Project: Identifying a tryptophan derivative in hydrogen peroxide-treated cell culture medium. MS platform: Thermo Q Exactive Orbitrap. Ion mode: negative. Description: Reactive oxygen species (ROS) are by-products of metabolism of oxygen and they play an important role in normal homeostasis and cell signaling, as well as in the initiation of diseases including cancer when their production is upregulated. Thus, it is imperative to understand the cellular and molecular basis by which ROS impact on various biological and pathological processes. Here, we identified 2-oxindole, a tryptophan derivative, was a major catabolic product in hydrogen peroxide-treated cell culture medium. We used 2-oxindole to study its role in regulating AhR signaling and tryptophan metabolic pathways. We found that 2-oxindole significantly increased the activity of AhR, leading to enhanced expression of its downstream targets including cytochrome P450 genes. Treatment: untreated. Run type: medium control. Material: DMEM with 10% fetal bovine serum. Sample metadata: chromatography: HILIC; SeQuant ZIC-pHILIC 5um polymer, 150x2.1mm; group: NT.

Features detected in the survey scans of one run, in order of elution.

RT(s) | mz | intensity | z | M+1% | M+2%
87 | 119.0604 | 2.4e5 | - | - | -
87 | 148.0618 | 2.2e5 | - | - | -
88 | 145.0509 | 2.9e6 | - | - | -
88 | 91.0290 | 2.2e6 | 1 | 4 | -
88 | 163.0616 | 1.9e6 | - | - | -
88 | 92.0243 | 1.8e6 | - | - | -
88 | 121.0509 | 1.5e6 | - | - | -
88 | 136.0505 | 1.4e6 | - | - | -
88 | 148.0506 | 1.3e6 | - | - | -
88 | 110.0348 | 1.3e6 | - | - | -
88 | 171.0667 | 1.2e6 | - | - | -
88 | 130.0400 | 1.2e6 | - | - | -
88 | 157.0510 | 1.1e6 | 1 | 8 | 2
88 | 159.0667 | 1.1e6 | - | - | -
88 | 147.0666 | 9.9e5 | 1 | 6 | -
88 | 122.0349 | 9.9e5 | - | - | -
88 | 123.0553 | 9.4e5 | - | - | -
88 | 118.0400 | 9.2e5 | - | - | -
88 | 105.0447 | 9.1e5 | - | - | -
88 | 124.0505 | 9.1e5 | 1 | 4 | 3
88 | 134.0349 | 9.0e5 | - | - | -
88 | 138.0662 | 7.5e5 | - | - | -
88 | 149.0459 | 7.0e5 | - | - | -
88 | 175.0617 | 6.9e5 | - | - | -
88 | 162.0663 | 6.5e5 | - | - | -
88 | 172.0620 | 6.0e5 | - | - | -
88 | 189.0774 | 5.7e5 | - | - | -
88 | 173.0824 | 5.7e5 | - | - | -
88 | 95.0240 | 5.4e5 | - | - | -
88 | 90.0087 | 5.0e5 | - | - | -
88 | 146.0713 | 4.8e5 | - | - | -
88 | 134.0713 | 4.8e5 | - | - | -
88 | 96.0556 | 3.8e5 | - | - | -
88 | 165.0773 | 3.6e5 | - | - | -
88 | 161.0460 | 3.2e5 | 1 | 8 | -
88 | 116.0243 | 3.2e5 | - | - | -
88 | 135.0665 | 3.1e5 | - | - | -
88 | 184.0621 | 3.0e5 | - | - | -
88 | 174.0777 | 3.0e5 | 1 | 8 | -
88 | 187.0618 | 3.0e5 | 1 | 11 | -
88 | 160.0507 | 2.8e5 | - | - | -
88 | 173.0461 | 2.3e5 | - | - | -
89 | 106.0399 | 3.6e7 | 1 | 5 | 2
89 | 107.0352 | 1.5e7 | 1 | 4 | 26
89 | 132.0556 | 3.5e6 | 1 | 6 | -
89 | 131.0352 | 2.2e6 | - | - | -
89 | 133.0509 | 1.9e6 | - | - | -
89 | 186.0777 | 1.3e6 | - | - | -
89 | 108.0192 | 5.8e5 | - | - | -
89 | 190.0727 | 5.3e5 | - | - | -
89 | 202.0728 | 3.8e5 | - | - | -
89 | 162.0776 | 3.8e5 | - | - | -
89 | 84.0192 | 3.1e5 | - | - | -
91 | 106.0595 | 4.2e5 | 1 | 9 | 74
91 | 106.0195 | 2.3e5 | - | - | -
96 | 172.9571 | 2.4e5 | - | - | -
105 | 82.0287 | 3.4e5 | - | - | -
105 | 106.0600 | 2.7e5 | 1 | 6 | -
112 | 106.0198 | 3.6e5 | - | - | -
116 | 106.0204 | 2.8e5 | - | - | -
120 | 106.0197 | 3.1e5 | - | - | -
128 | 111.0552 | 6.1e5 | - | - | -
128 | 106.0595 | 4.1e5 | - | - | -
128 | 82.0287 | 3.5e5 | - | - | -
128 | 204.0885 | 2.8e5 | 1 | 11 | -
128 | 211.0733 | 2.3e5 | - | - | -
138 | 82.0287 | 3.7e5 | - | - | -
140 | 212.0937 | 2.8e5 | - | - | -
141 | 106.0599 | 3.9e5 | - | - | -
144 | 82.0399 | 1.7e6 | - | - | -
144 | 161.0823 | 3.8e5 | - | - | -
144 | 164.0820 | 2.3e5 | - | - | -
144 | 151.0615 | 2.2e5 | - | - | -
145 | 106.0198 | 4.1e5 | - | - | -
148 | 177.0774 | 7.2e5 | - | - | -
148 | 81.0447 | 7.1e5 | - | - | -
148 | 82.0287 | 4.1e5 | - | - | -
148 | 160.0619 | 3.5e5 | 1 | 8 | -
148 | 201.0776 | 2.1e5 | - | - | -
151 | 788.5479 | 2.3e5 | 1 | 51 | -
151 | 885.5537 | 2.3e5 | 1 | 55 | 17
153 | 198.0779 | 5.9e5 | 1 | 11 | -
153 | 213.0889 | 5.0e5 | - | - | -
153 | 485.2834 | 4.4e5 | - | - | -
153 | 107.0241 | 4.4e5 | - | - | -
153 | 216.0886 | 3.6e5 | - | - | -
153 | 106.0205 | 3.6e5 | - | - | -
153 | 225.0890 | 3.4e5 | 1 | 19 | -
153 | 158.0463 | 3.3e5 | - | - | -
153 | 200.0935 | 3.3e5 | - | - | -
153 | 210.0780 | 2.9e5 | - | - | -
153 | 820.5746 | 2.6e5 | 1 | 56 | -
153 | 188.0570 | 2.5e5 | - | - | -
153 | 228.0887 | 2.4e5 | - | - | -
153 | 203.0932 | 2.2e5 | - | - | -
153 | 243.0997 | 2.1e5 | - | - | -
155 | 106.0595 | 3.7e5 | - | - | -
155 | 697.2936 | 2.3e5 | 1 | 39 | -
158 | 106.0199 | 3.9e5 | - | - | -
158 | 165.0400 | 3.2e5 | - | - | -
158 | 239.0595 | 2.6e5 | - | - | -
160 | 325.1843 | 1.6e7 | 1 | 19 | 4
160 | 339.1999 | 9.3e6 | 1 | 20 | 4
160 | 273.1273 | 4.2e5 | 2 | 34 | -
162 | 311.1688 | 1.7e7 | 1 | 16 | 4
162 | 265.1479 | 6.0e5 | 1 | 12 | -
162 | 329.2487 | 3.4e5 | 1 | 25 | -
162 | 373.1693 | 2.1e5 | - | - | -
164 | 283.2642 | 8.7e6 | 1 | 17 | 1
164 | 297.1530 | 7.3e6 | 1 | 15 | 4
164 | 327.2331 | 4.7e5 | 1 | 25 | -
164 | 339.2328 | 2.9e5 | 1 | 23 | -
164 | 309.2801 | 2.7e5 | 1 | 27 | -
164 | 323.1688 | 2.5e5 | - | - | -
164 | 305.2487 | 2.4e5 | 1 | 19 | -
164 | 336.3275 | 2.4e5 | 1 | 24 | -
166 | 255.2328 | 2.1e7 | 1 | 16 | 1
166 | 281.2485 | 6.8e6 | 1 | 18 | -
166 | 279.2329 | 2.4e6 | 1 | 17 | -
166 | 269.2487 | 2.8e5 | 1 | 19 | -
166 | 267.2330 | 2.5e5 | 1 | 23 | -
166 | 277.2173 | 2.3e5 | 1 | 18 | -
167 | 253.2172 | 2.1e6 | 1 | 16 | -
167 | 248.0799 | 1.2e6 | 2 | 24 | -
167 | 326.3065 | 6.4e5 | 1 | 21 | -
167 | 305.1759 | 5.7e5 | 1 | 18 | -
167 | 295.2279 | 3.2e5 | - | - | -
167 | 447.1348 | 3.0e5 | 1 | 24 | -
167 | 374.2453 | 2.7e5 | 1 | 21 | -
167 | 241.2171 | 2.4e5 | 1 | 20 | -
167 | 297.2437 | 2.3e5 | 1 | 21 | -
169 | 227.2013 | 4.7e6 | 1 | 13 | -
169 | 303.2330 | 1.2e6 | 1 | 19 | -
169 | 298.2752 | 9.2e5 | 1 | 21 | -
169 | 257.1757 | 8.9e5 | 1 | 16 | -
169 | 241.0719 | 2.6e5 | 2 | 25 | -
171 | 293.1759 | 5.6e6 | 1 | 16 | -
171 | 299.2017 | 1.2e6 | 1 | 17 | -
171 | 236.1052 | 3.4e5 | - | - | -
171 | 309.1707 | 2.6e5 | - | - | -
171 | 221.1543 | 2.5e5 | 1 | 17 | -
173 | 199.1697 | 1.0e6 | 1 | 11 | -
175 | 219.1750 | 3.3e5 | 1 | 16 | -
177 | 171.1382 | 6.8e5 | 1 | 11 | -
179 | 329.1906 | 5.6e5 | 1 | 15 | -
181 | 157.1225 | 1.7e6 | 1 | 8 | -
183 | 165.0400 | 5.1e5 | - | - | -
187 | 143.1068 | 7.0e5 | 1 | 7 | -
188 | 305.1185 | 6.1e5 | 1 | 23 | -
188 | 135.0553 | 2.3e5 | - | - | -
189 | 144.0557 | 4.7e5 | - | - | -
189 | 107.0241 | 4.1e5 | - | - | -
189 | 106.0595 | 3.9e5 | - | - | -
189 | 191.0931 | 2.9e5 | - | - | -
189 | 185.0826 | 2.7e5 | - | - | -
189 | 117.0196 | 2.7e5 | - | - | -
189 | 214.0730 | 2.3e5 | - | - | -
189 | 183.0669 | 2.3e5 | - | - | -
192 | 242.1759 | 1.6e6 | 1 | 12 | -
192 | 182.0087 | 3.1e5 | 1 | 8 | -
195 | 106.0201 | 3.6e5 | - | - | -
196 | 129.0910 | 4.7e5 | 1 | 6 | -
197 | 187.0063 | 5.7e5 | 1 | 8 | -
199 | 106.0197 | 2.8e5 | - | - | -
200 | 199.0757 | 6.7e6 | 1 | 14 | 1
200 | 164.9772 | 1.1e6 | 1 | 3 | 4
200 | 93.0335 | 7.4e5 | 1 | 4 | -
200 | 194.9880 | 3.2e5 | - | - | -
201 | 207.0116 | 6.2e5 | 1 | 9 | -
201 | 193.0992 | 5.7e5 | - | - | -
203 | 129.0546 | 1.7e7 | 1 | 6 | -
203 | 115.0753 | 1.0e6 | 1 | 6 | -
203 | 135.0748 | 5.4e5 | - | - | -
203 | 182.0450 | 2.8e5 | - | - | -
208 | 112.9623 | 8.0e5 | - | - | -
208 | 113.0053 | 3.6e5 | - | - | -
213 | 112.9843 | 1.1e8 | 1 | 2 | -
213 | 68.9946 | 9.1e6 | 1 | 1 | -
214 | 174.9851 | 1.1e6 | 1 | 3 | -
214 | 166.0534 | 1.1e6 | - | - | -
214 | 146.0237 | 5.4e5 | 1 | 7 | -
214 | 213.9633 | 2.8e5 | - | - | -
216 | 112.9625 | 1.2e6 | 1 | 2 | -
217 | 112.9616 | 2.6e5 | 1 | 9 | -
218 | 113.0064 | 9.6e5 | 1 | 2 | -
225 | 121.0284 | 1.3e6 | - | - | -
226 | 150.0009 | 2.7e6 | 1 | 6 | 4
227 | 148.9999 | 2.7e5 | - | - | -
231 | 91.0209 | 5.2e6 | - | - | -
231 | 92.0206 | 2.3e5 | - | - | -
237 | 165.9781 | 3.6e6 | 1 | 6 | 7
245 | 115.0389 | 8.4e5 | - | - | -
250 | 106.0199 | 2.4e5 | - | - | -
258 | 114.9352 | 8.2e5 | - | - | -
258 | 123.9010 | 3.8e5 | - | - | -
258 | 116.9334 | 3.5e5 | - | - | -
263 | 101.0597 | 5.4e5 | - | - | -
263 | 82.0287 | 3.0e5 | - | - | -
264 | 106.0197 | 2.3e5 | - | - | -
265 | 106.0595 | 3.2e5 | - | - | -
